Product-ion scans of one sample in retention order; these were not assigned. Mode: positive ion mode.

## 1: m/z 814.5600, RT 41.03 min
intense (> 30 %): [673.618	755.651	796.734]
moderate (10–30 %): [184.069	629.668	778.632]
faint (≤ 10 %): [341.344	439.502	655.608	684.617	737.654	756.727	780.811	782.716]

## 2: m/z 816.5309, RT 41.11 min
intense (> 30 %): [184.021	392.404	675.679	798.712]
moderate (10–30 %): [296.117	341.401	407.403	757.676	764.631	780.758	782.733	784.638]
faint (≤ 10 %): [389.360	548.466]

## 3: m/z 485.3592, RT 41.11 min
intense (> 30 %): [485.360]
faint (≤ 10 %): [114.880	144.103	179.230	181.203	407.064	425.363	426.367	445.735	467.350]

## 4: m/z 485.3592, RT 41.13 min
intense (> 30 %): [425.465	467.451]
moderate (10–30 %): [323.382	403.309	427.381	468.473]
faint (≤ 10 %): [125.097	214.145	341.422	385.447	386.371	411.388	442.500	457.385]

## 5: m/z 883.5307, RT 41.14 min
intense (> 30 %): [184.073	311.236	313.274	367.262	615.496	623.503]
moderate (10–30 %): [185.076	211.147	269.227	293.226	385.270	739.489]
faint (≤ 10 %): [283.240	641.522]

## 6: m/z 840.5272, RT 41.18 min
intense (> 30 %): [392.303	655.724	781.660	822.628]
moderate (10–30 %): [184.030	692.578	699.613	780.561	808.554]
faint (≤ 10 %): [294.261	641.701	710.488	722.625	804.646]

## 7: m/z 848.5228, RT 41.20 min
intense (> 30 %): [184.073	665.508]
moderate (10–30 %): [173.081]
faint (≤ 10 %): [219.086	294.314	392.293	789.503]

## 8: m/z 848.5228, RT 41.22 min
intense (> 30 %): [392.319	789.623	830.674]
moderate (10–30 %): [184.006	294.363	682.436	707.583	788.671	816.786]
faint (≤ 10 %): [564.467	636.553	665.772	790.641	805.621]

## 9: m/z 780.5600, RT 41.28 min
intense (> 30 %): [184.017	639.589	721.615	762.646]
moderate (10–30 %): [540.410]
faint (≤ 10 %): [480.482	494.405	512.394	597.688	682.721	720.598	737.582	761.699]

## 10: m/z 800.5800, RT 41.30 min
intense (> 30 %): [184.033	782.688]
moderate (10–30 %): [659.630	740.752	741.651]
faint (≤ 10 %): [641.701	682.563	764.718]

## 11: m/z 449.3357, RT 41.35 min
intense (> 30 %): [431.378]
moderate (10–30 %): [281.177	389.376	391.359	403.421	432.379]
faint (≤ 10 %): [129.043	302.119	347.296	376.288	405.279	430.339	438.291	440.882]

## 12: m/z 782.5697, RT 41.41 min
intense (> 30 %): [184.008	641.627	764.706]
moderate (10–30 %): [542.407	723.647]
faint (≤ 10 %): [391.320	722.799]

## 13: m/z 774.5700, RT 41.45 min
intense (> 30 %): [183.979	756.677]
moderate (10–30 %): [633.696	740.722]
faint (≤ 10 %): [337.290	339.290	340.306	414.319	534.477	738.661]

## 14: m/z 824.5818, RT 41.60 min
intense (> 30 %): [765.652	806.673]
moderate (10–30 %): [183.985	641.579]
faint (≤ 10 %): [558.432	683.609	764.765	788.638	792.590]

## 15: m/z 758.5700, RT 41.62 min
intense (> 30 %): [184.030	740.699]
moderate (10–30 %): [617.643]
faint (≤ 10 %): [367.437	392.456	518.394	573.741	699.698]

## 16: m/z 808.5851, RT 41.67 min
intense (> 30 %): [623.584	790.637]
moderate (10–30 %): [183.977]
faint (≤ 10 %): [542.501	568.362	667.663	749.586]

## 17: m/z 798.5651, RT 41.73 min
intense (> 30 %): [739.609	780.672]
moderate (10–30 %): [184.014	657.589]
faint (≤ 10 %): [558.415	615.589	738.692	781.488]

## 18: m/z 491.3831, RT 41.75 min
intense (> 30 %): [473.530	474.693]
moderate (10–30 %): [155.088	270.333	361.385	431.680	463.354	472.893]
faint (≤ 10 %): [307.298	336.206	391.411	448.447	449.681	482.353]

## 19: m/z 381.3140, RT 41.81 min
intense (> 30 %): [363.409]
moderate (10–30 %): [191.223	201.217	203.137	205.191	215.160	229.242	243.285	255.281	269.237	271.279	283.280	297.341	323.253]

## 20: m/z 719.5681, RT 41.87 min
intense (> 30 %): [184.015	465.423	701.686]
faint (≤ 10 %): [480.361]

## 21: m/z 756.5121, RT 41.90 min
intense (> 30 %): [184.022	615.651	738.687]
moderate (10–30 %): [516.422]
faint (≤ 10 %): [364.449	375.340	393.386	480.494	498.447	500.393	656.584	697.643	720.643	722.689]

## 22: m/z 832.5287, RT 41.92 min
intense (> 30 %): [439.509	479.478	580.499	602.510	647.641	691.649	773.728	800.632	814.667]
moderate (10–30 %): [184.066	341.384	626.581	782.698	789.731]

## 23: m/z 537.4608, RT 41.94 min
intense (> 30 %): [380.381	494.578	504.243	519.504	520.431]
moderate (10–30 %): [280.892	477.528	479.444	480.222	492.756	501.551	505.343	521.311]
faint (≤ 10 %): [426.233]

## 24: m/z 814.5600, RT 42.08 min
intense (> 30 %): [341.380	629.717	673.705	755.635	782.700	796.704]
moderate (10–30 %): [184.068	390.376	545.492	655.706	756.700	771.715	778.761	797.631]

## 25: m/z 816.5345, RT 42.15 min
intense (> 30 %): [392.306	675.634	798.595]
moderate (10–30 %): [184.000	253.188	425.353	461.284	463.322	548.302	626.583	644.551	656.558	780.641	784.709]

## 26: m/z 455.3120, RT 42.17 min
intense (> 30 %): [315.197	329.301	437.466	438.416]
moderate (10–30 %): [287.069	316.193	323.332	337.223	367.433	395.369	397.412	404.420	436.839	446.707]

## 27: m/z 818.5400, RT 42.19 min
intense (> 30 %): [623.597	800.634]
faint (≤ 10 %): [184.042	339.353	462.283	463.315	464.345	677.605	744.626	759.577	784.795]

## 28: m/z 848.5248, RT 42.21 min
intense (> 30 %): [184.073	665.508]
moderate (10–30 %): [173.081]
faint (≤ 10 %): [99.044	124.999	146.982	219.085	294.316	392.292]

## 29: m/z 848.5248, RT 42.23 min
intense (> 30 %): [392.306	789.640	830.625]
moderate (10–30 %): [564.520	610.603	623.703	682.533	788.578	816.585]
faint (≤ 10 %): [294.360	665.674	790.726	805.579	831.548]

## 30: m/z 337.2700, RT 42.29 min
intense (> 30 %): [95.046	245.189	263.235]
moderate (10–30 %): [81.076	109.094	123.025	133.047	135.062	147.067	149.161	161.093	163.170	175.097	319.262]

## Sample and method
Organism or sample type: Papio anubis
Instrument: LTQ Orbitrap Velos (Thermo Scientific)
Sample: material: fetal cardiac tissue
Dataset: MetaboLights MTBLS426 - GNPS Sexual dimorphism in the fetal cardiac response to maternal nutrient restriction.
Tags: Papio anubis
